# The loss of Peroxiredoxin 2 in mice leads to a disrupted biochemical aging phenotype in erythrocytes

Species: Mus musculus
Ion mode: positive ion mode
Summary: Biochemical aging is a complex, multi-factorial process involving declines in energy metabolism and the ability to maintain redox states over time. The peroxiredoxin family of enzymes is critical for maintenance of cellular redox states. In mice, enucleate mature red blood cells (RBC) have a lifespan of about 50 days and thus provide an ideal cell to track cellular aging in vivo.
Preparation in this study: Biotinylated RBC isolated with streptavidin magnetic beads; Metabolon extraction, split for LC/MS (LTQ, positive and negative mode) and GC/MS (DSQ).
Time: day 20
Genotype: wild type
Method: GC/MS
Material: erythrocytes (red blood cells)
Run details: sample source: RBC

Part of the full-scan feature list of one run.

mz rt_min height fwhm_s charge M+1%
206.6 16.61 6.7e5 1 - -
205.9 16.80 3.1e5 5 - -
280.6 16.83 3.2e5 4 - -
72.4 16.84 3.2e5 3 - -
96.0 16.96 3.0e5 3 - -
206.1 17.07 3.2e5 15 - -
206.3 17.11 3.9e5 2 - -
72.3 17.18 2.6e5 1 - -
206.1 17.35 3.4e5 2 - -
206.4 17.35 4.5e5 3 - -
311.3 17.42 2.8e5 2 1 24
96.1 17.42 2.7e5 12 - -
340.5 17.49 2.8e5 1 - -
429.2 17.54 2.7e5 4 - -
205.9 17.55 2.8e5 7 - -
206.4 17.58 3.3e5 1 - -
190.8 17.71 2.9e5 2 - -
72.6 17.78 6.5e5 2 - -
206.2 17.89 4.8e5 1 - -
340.7 18.02 3.8e5 2 - -
